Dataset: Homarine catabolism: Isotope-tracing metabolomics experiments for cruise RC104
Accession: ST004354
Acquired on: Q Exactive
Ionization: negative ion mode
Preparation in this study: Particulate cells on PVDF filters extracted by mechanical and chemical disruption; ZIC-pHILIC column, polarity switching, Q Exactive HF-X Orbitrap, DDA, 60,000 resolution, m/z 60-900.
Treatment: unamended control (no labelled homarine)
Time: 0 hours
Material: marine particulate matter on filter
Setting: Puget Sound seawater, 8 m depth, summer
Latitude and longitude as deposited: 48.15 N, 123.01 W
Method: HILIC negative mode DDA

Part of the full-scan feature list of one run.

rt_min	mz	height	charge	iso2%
7.72	174.0775	1.2e4	-	-
7.75	86.0234	6.8e4	-	-
7.75	141.0002	6.3e4	-	-
7.75	124.0003	1.3e4	-	-
7.75	116.8985	1.2e4	-	-
7.77	93.0332	9.2e4	-	-
7.77	61.0166	3.5e4	-	-
7.77	160.0605	2.4e4	-	-
7.77	94.9124	1.6e4	-	-
7.77	212.1237	1.4e4	-	-
7.77	138.0297	1.3e4	-	-
7.77	119.0337	1.2e4	-	-
7.79	166.9563	9.4e4	-	-
7.79	228.9313	7.9e4	-	-
7.79	144.9743	5.4e4	-	-
7.79	149.0457	3.3e4	-	-
7.79	161.0460	1.5e4	-	-
7.79	166.0611	1.5e4	-	-
7.79	182.9547	1.3e4	-	-
7.79	135.0346	1.3e4	-	-
7.81	123.0551	8.7e4	-	-
7.81	130.0398	7.2e4	-	-
7.81	107.9328	1.4e4	-	-
7.81	95.0601	1.3e4	-	-
7.81	149.0597	1.2e4	-	-
7.81	212.0262	1.2e4	-	-
7.84	131.0350	8.0e4	-	-
7.84	121.0507	7.8e4	-	-
7.84	88.0390	7.4e4	-	-
7.84	133.0507	6.4e4	-	-
7.84	147.0665	5.6e4	-	-
7.84	91.0207	5.5e4	-	-
7.84	159.0666	5.4e4	-	-
7.84	133.0395	2.2e4	-	-
7.84	123.0187	2.1e4	-	-
7.84	202.0726	1.8e4	-	-
7.84	132.0190	1.6e4	-	-
7.84	225.0885	1.6e4	-	-
7.84	184.0619	1.5e4	-	-
7.84	122.0711	1.3e4	-	-
7.84	89.0132	1.2e4	-	-
7.84	117.0189	1.2e4	-	-
7.86	139.0501	2.5e4	-	-
7.86	159.0764	1.9e4	-	-
7.86	125.9935	1.8e4	-	-
7.86	185.0824	1.6e4	-	-
7.88	157.0147	9.0e4	-	-
7.88	141.0001	6.5e4	-	-
7.88	160.0506	1.9e4	-	-
7.88	200.0383	1.8e4	-	-
7.88	84.0190	1.6e4	-	-
7.88	164.0455	1.6e4	-	-
7.88	117.0908	1.5e4	-	-
7.88	107.0366	1.4e4	-	-
7.88	71.0125	1.4e4	-	-
7.88	211.0618	1.3e4	-	-
7.90	110.0346	6.9e4	-	-
7.90	124.0503	5.6e4	-	-
7.90	186.0776	5.0e4	-	-
7.90	162.0662	3.8e4	-	-
7.90	134.0711	3.1e4	-	-
7.90	173.0823	3.0e4	-	-
7.90	184.0065	1.7e4	-	-
7.90	140.0453	1.6e4	-	-
7.90	137.0456	1.2e4	-	-
7.90	76.0027	1.2e4	-	-
7.93	159.0287	5.7e4	-	-
7.93	61.0164	4.2e4	-	-
7.93	103.9976	3.7e4	-	-
7.93	99.9245	2.7e4	-	-
7.93	258.0441	2.0e4	-	-
7.95	61.1149	8.2e4	-	-
7.95	212.8742	5.3e4	-	-
7.95	211.2785	4.8e4	-	-
7.95	111.0187	3.3e4	-	-
7.95	172.0618	2.7e4	-	-
7.95	183.0667	1.7e4	-	-
7.95	116.8981	1.5e4	-	-
7.95	115.0055	1.4e4	-	-
7.95	200.0932	1.4e4	-	-
7.95	117.0191	1.3e4	-	-
7.95	79.9560	1.2e4	-	-
7.97	61.0167	4.9e4	-	-
7.97	114.9004	2.5e4	-	-
7.97	164.9703	1.9e4	-	-
7.99	141.0002	6.6e4	-	-
7.99	126.9859	4.3e4	-	-
7.99	187.0616	1.3e4	-	-
8.01	103.9976	4.9e4	-	-
8.01	209.9681	2.3e4	-	-
8.01	164.0343	2.0e4	-	-
8.01	164.0818	1.2e4	-	-
8.04	188.9385	2.9e4	-	-
8.04	143.9145	2.4e4	-	-
8.04	146.9722	1.9e4	-	-
8.06	150.0161	3.0e4	-	-
8.06	170.9959	2.5e4	-	-
8.06	190.0088	1.2e4	-	-
8.08	121.0282	3.3e4	-	-
8.08	157.0106	1.5e4	-	-
8.10	141.0002	6.9e4	-	-
8.10	266.0892	2.0e4	-	-
8.10	212.1229	1.7e4	-	-
8.13	95.9843	1.3e4	-	-
8.13	212.3618	1.2e4	-	-
8.15	267.0732	2.4e4	-	-
8.15	225.9427	1.6e4	-	-
8.17	246.9293	3.2e4	-	-
8.17	148.0426	2.2e4	-	-
8.17	162.0411	1.8e4	-	-
8.17	125.8990	1.7e4	-	-
8.17	158.9553	1.6e4	-	-
8.17	160.9532	1.6e4	-	-
8.17	206.9365	1.4e4	-	-
8.20	132.8666	6.8e4	-	-
8.20	211.2784	3.7e4	-	-
8.20	235.9530	2.4e4	-	-
8.20	116.8986	1.7e4	-	-
8.20	161.0451	1.4e4	-	-
8.22	139.0153	3.3e4	-	-
8.22	161.8834	1.2e4	-	-
8.24	96.9761	7.2e4	-	-
8.24	87.0074	1.6e4	-	-
8.24	222.9105	1.5e4	-	-
8.27	75.9932	5.1e4	-	-
8.27	61.9978	2.2e4	-	-
8.27	183.0667	1.3e4	-	-
8.29	214.9330	1.2e4	-	-
8.29	146.0446	1.2e4	-	-
8.31	61.1148	6.5e4	-	-
8.31	139.0153	2.7e4	-	-
8.31	159.8857	2.0e4	-	-
8.31	76.9866	1.9e4	-	-
8.31	202.0726	1.9e4	-	-
8.31	135.0551	1.7e4	-	-
8.31	212.0252	1.6e4	-	-
8.31	96.9104	1.5e4	-	-
8.33	141.0002	7.3e4	-	-
8.33	130.0398	5.5e4	-	-
8.33	212.0177	3.7e4	-	-
8.33	66.0084	2.9e4	-	-
8.33	61.0139	1.7e4	-	-
8.33	190.0725	1.6e4	-	-
8.33	61.0053	1.5e4	-	-
8.33	181.9579	1.5e4	-	-
8.33	204.9123	1.5e4	-	-
8.33	312.9014	1.2e4	-	-
8.35	216.0882	1.8e4	-	-
8.35	136.8617	1.7e4	-	-
8.35	119.0237	1.6e4	-	-
8.38	61.0167	5.5e4	-	-
8.38	105.9346	2.8e4	-	-
8.38	212.2365	1.7e4	-	-
8.38	101.0343	1.6e4	-	-
8.38	262.9034	1.4e4	-	-
8.38	61.0197	1.3e4	-	-
8.40	194.0300	2.3e4	-	-
8.40	182.9546	1.9e4	-	-
8.40	139.9164	1.2e4	-	-
8.42	180.9571	9.3e4	-	-
8.42	154.0499	3.6e4	-	-
8.42	134.8637	3.2e4	-	-
8.42	198.0779	3.1e4	-	-
8.42	156.9384	2.2e4	-	-
8.42	203.0818	1.6e4	-	-
8.42	134.0460	1.2e4	-	-
8.45	131.0351	6.9e4	-	-
8.45	211.9113	2.2e4	-	-
8.45	136.8619	1.8e4	-	-
8.45	234.0230	1.5e4	-	-
8.47	61.1149	7.5e4	-	-
8.47	134.8649	2.7e4	-	-
8.47	142.9620	2.4e4	-	-
8.47	156.0556	1.5e4	-	-
8.51	61.0164	4.3e4	-	-
8.54	150.0662	8.1e4	-	-
8.54	131.0351	7.5e4	-	-
8.54	159.0666	5.0e4	-	-
8.54	174.9734	2.0e4	-	-
8.54	206.9517	1.9e4	-	-
8.54	152.0454	1.7e4	-	-
8.54	117.0908	1.5e4	-	-
8.56	61.0359	3.5e4	-	-
8.56	123.0187	1.7e4	-	-
8.56	264.9275	1.5e4	-	-
8.58	211.2786	4.2e4	-	-
8.58	156.9420	4.0e4	-	-
8.58	188.9535	1.8e4	-	-
8.58	280.9052	1.7e4	-	-
8.58	304.9200	1.5e4	-	-
8.58	173.9766	1.5e4	-	-
8.61	242.0777	3.1e4	-	-
8.63	95.9747	5.1e4	-	-
8.63	155.9992	2.0e4	-	-
8.63	268.0707	1.7e4	-	-
8.63	104.9267	1.5e4	-	-
8.63	200.9529	1.3e4	-	-
8.65	134.9807	4.6e4	-	-
8.65	256.9463	1.9e4	-	-
8.68	172.9759	5.5e4	-	-
